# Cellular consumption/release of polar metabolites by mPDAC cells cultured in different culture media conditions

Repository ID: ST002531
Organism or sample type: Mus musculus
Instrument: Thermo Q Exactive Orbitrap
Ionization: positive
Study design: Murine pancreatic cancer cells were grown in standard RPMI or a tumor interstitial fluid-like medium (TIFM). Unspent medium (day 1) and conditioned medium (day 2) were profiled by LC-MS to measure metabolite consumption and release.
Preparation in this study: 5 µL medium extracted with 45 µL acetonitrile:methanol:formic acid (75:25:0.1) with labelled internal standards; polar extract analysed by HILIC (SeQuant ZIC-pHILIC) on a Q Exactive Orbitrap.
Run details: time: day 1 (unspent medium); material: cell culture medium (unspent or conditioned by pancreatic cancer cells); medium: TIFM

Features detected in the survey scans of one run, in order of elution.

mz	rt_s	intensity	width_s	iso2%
387.192	629	3.9e5	6	-
184.731	629	3.8e5	16	-
153.069	629	3.5e5	7	-
133.098	629	3.3e5	11	-
130.098	629	2.6e5	11	-
86.032	629	2.3e5	13	-
88.782	629	1.9e5	8	-
351.200	630	8.8e5	7	-
204.106	630	7.6e5	14	-
349.129	630	6.4e5	13	-
357.220	630	6.2e5	7	-
70.065	630	5.0e5	6	-
116.003	630	2.9e5	9	-
463.989	630	2.5e5	5	-
86.420	630	2.3e5	8	-
123.041	630	2.2e5	7	-
90.092	632	4.4e5	13	-
116.071	632	3.9e5	13	-
183.121	632	3.8e5	15	-
98.829	632	1.7e5	7	-
206.124	633	4.2e5	9	-
159.560	633	2.9e5	12	-
138.010	633	1.6e5	8	-
160.074	634	2.1e5	8	-
137.046	634	1.9e5	14	-
415.213	634	1.7e5	15	-
296.157	635	3.0e5	14	-
242.136	635	2.5e5	12	-
169.134	635	2.3e5	15	-
74.024	635	2.3e5	8	-
182.023	636	4.7e5	13	-
179.085	636	3.4e5	11	-
296.213	636	3.0e5	11	-
140.063	636	2.4e5	11	-
76.031	636	2.0e5	12	-
346.101	636	1.9e5	8	-
137.055	637	8.4e5	12	-
150.086	637	5.1e5	9	-
638.028	637	2.4e5	8	-
145.098	637	1.4e5	9	-
